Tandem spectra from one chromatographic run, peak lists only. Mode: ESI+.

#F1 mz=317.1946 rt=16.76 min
strong (>30%): 159.1189 147.0821 121.1019 119.0842 107.0834 105.0695 93.0698 91.0538 81.0695
medium (5-30%): 253.1921 197.1299 177.0910 165.0882 157.1028 149.0945 147.1163 145.0994 143.0869 133.1024 131.0862 123.1142 123.0473 122.1030 95.0836 93.0307 79.0536 69.0690 67.0555

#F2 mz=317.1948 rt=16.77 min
strong (>30%): 177.0935 121.1017 119.0855 107.0867 105.0687 93.0693
medium (5-30%): 253.1921 243.1348 197.1345 165.0926 159.1144 159.0841 157.1014 151.1149 149.0969 147.1137 147.0812 143.0859 137.0562 133.1017 131.0861 123.1171 123.0463 109.1002 95.0845 91.0541 81.0696 79.0551

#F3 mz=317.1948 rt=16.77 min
strong (>30%): 147.0806 121.1010 119.0851 107.0835 93.0693
medium (5-30%): 253.1954 243.1332 197.1296 177.0922 165.0910 161.1322 159.1163 157.1032 149.0956 147.1148 145.0995 143.0873 133.0999 131.0880 123.1183 123.0421 105.0718 95.0879 94.0739 91.0523 81.0679 79.0540 69.0677

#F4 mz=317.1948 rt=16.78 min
strong (>30%): 177.0920 159.1145 131.0848 123.1163 121.1015 119.0859 107.0846 105.0698 93.0696
medium (5-30%): 199.1495 197.1302 183.1132 171.1116 165.0967 161.1338 157.1017 149.0947 147.1185 147.0784 145.1016 135.1110 135.0440 133.1044 123.0459 91.0544 81.0710 79.0522 69.0701

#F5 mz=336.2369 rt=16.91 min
strong (>30%): 159.1203 133.1022 123.1170 107.0854 93.0704 81.0700
medium (5-30%): 179.1059 171.1126 161.0970 157.0952 154.0990 151.1107 151.0776 147.1258 145.0979 139.0709 135.0808 124.1248 121.1009 119.0839 109.1008 105.0720 95.0853 94.0726 91.0540 79.0557 69.0715 67.0529

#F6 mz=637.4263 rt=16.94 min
strong (>30%): 319.2251 301.2150 197.1174 151.1119 123.1170
medium (5-30%): 320.2323 302.2179 283.2078 273.2228 255.2088 179.1087 169.1214 159.1173 133.1011 121.1014 119.0860 93.0698
weak (<5%): 321.2328 303.2240 198.1210 165.1283 163.1505 152.1170 109.1039 107.0864 105.0687 95.0845 81.0681

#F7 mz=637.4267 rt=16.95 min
strong (>30%): 319.2260 301.2147 197.1175 151.1119 123.1166
medium (5-30%): 320.2284 302.2186 283.2046 273.2202 255.2110 179.1066 169.1207 159.1164 133.1017 121.1012 119.0857 93.0697
weak (<5%): 209.1518 198.1231 165.1278 163.1486 152.1145 109.1002 107.0849 105.0709 95.0869 81.0694

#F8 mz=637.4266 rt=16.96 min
strong (>30%): 319.2261 301.2157 197.1172 123.1168
medium (5-30%): 320.2310 302.2189 283.2044 273.2216 255.2098 179.1068 169.1215 159.1164 151.1124 121.1015 119.0853 93.0704
weak (<5%): 245.1528 198.1223 165.1284 163.1492 152.1141 133.1013 124.1203 109.1017 95.0850 81.0701

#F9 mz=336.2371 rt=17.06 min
strong (>30%): 133.1003 123.1166 121.1022 107.0855 93.0698 81.0693
medium (5-30%): 301.2175 255.2110 187.1477 179.1089 161.1329 161.0962 159.1158 157.1028 151.1125 147.1172 145.1010 137.0972 134.1046 124.1210 119.0866 109.1006 108.0882 105.0705 95.0864 94.0734 91.0544 69.0701

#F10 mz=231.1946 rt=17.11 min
strong (>30%): 121.1016 107.0837 95.0869 93.0692
medium (5-30%): 175.1477 161.1313 149.1811 149.1312 147.1193 135.1128 133.0996 123.1215 122.1082 119.0856 109.0999 105.0699 91.0521 81.0722 79.0554 67.0549
weak (<5%): 187.1446 108.0899 97.0982 94.0759 91.0820 83.0867 82.0729 77.0373

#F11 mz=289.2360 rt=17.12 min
strong (>30%): 173.1334 161.1318 159.1169 149.1322 147.1187 145.1027 135.1162 123.1152 121.1002 119.0860 109.1006 107.0848 105.0693 95.0859 93.0700 81.0694 69.0710
medium (5-30%): 271.2431 201.1639 189.1638 187.1539 175.1490 163.1496 137.1316 133.0998 131.0841 91.0547 79.0555

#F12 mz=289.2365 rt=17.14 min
strong (>30%): 161.1304 159.1177 149.1327 147.1168 145.1020 135.1190 123.1180 121.1009 119.0861 109.1009 107.0852 105.0689 95.0846 93.0693 81.0694 69.0707
medium (5-30%): 271.2422 215.1774 189.1627 187.1518 175.1483 173.1330 163.1449 150.1370 133.1006 131.0865 79.0526 67.0537

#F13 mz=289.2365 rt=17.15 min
strong (>30%): 215.1776 161.1336 159.1171 149.1329 147.1166 145.1017 135.1168 133.1007 123.1165 121.1007 119.0865 109.1014 107.0856 105.0698 95.0866 93.0698 81.0692 69.0693
medium (5-30%): 271.2403 201.1660 189.1620 187.1481 175.1507 173.1316 163.1472 131.0836 79.0538 67.0539

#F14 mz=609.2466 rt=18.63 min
strong (>30%): 229.2130 178.1951

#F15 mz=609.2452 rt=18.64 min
strong (>30%): 592.2518

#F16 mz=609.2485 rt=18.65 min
strong (>30%): 537.2682 395.2794 206.1417

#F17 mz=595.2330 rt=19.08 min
strong (>30%): 490.2425 263.1703 157.0919 123.1140 81.0710

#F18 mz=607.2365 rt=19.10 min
strong (>30%): 259.1702

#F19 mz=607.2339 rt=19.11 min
strong (>30%): 579.2609 547.2266 409.2710 105.0648

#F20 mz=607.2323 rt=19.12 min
strong (>30%): 547.2457 519.2765 231.1858

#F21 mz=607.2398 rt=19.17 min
strong (>30%): 579.8501 579.2612 548.2491 547.2382 259.1849 175.1086 147.0767 107.0820

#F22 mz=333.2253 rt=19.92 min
strong (>30%): 123.1161 107.0846 93.0688 81.0694
medium (5-30%): 183.1375 161.0956 159.1188 153.0889 151.1119 149.1190 147.1195 145.0980 143.0833 135.1180 135.0790 134.1058 133.1005 125.0980 125.0537 122.1016 121.1038 119.0853 111.0428 109.1011 105.0710 94.0744 82.0686 69.0680

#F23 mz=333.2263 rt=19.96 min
strong (>30%): 133.1000 123.1164 121.1014 93.0694 81.0694
medium (5-30%): 283.2017 255.2126 227.1413 185.1436 161.1282 161.0968 160.1190 159.1164 151.1165 145.1020 143.0849 135.1238 119.0861 109.1005 107.0845 106.0707 105.0709 97.1006 96.0871 95.0842 91.0530 85.1002 67.0537

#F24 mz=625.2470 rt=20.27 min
strong (>30%): 566.2599 565.2386 538.2739 409.8839

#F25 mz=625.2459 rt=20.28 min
strong (>30%): 581.2972 567.2568 566.2364 538.2583 521.2485

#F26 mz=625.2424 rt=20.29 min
strong (>30%): 608.2897 607.2429 581.2720 578.5379 566.3199 565.3384 539.2451 538.3071 538.2428 534.9041 521.4406 466.2624 452.2769 165.0868

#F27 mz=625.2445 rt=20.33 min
strong (>30%): 608.2437 581.2811 566.2344 565.2393 538.2468 526.2832 449.2356
medium (5-30%): 567.2440 356.2329

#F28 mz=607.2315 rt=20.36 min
strong (>30%): 547.2238

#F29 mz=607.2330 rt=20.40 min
strong (>30%): 339.2299

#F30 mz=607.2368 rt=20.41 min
strong (>30%): 551.2961 547.3120 547.2233 303.1897

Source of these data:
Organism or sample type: Eremophila gilesii
Instrument: micrOTOF-Q II
Phylogenetic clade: h12
Material: leaf extract
Setting: eremean
Dataset: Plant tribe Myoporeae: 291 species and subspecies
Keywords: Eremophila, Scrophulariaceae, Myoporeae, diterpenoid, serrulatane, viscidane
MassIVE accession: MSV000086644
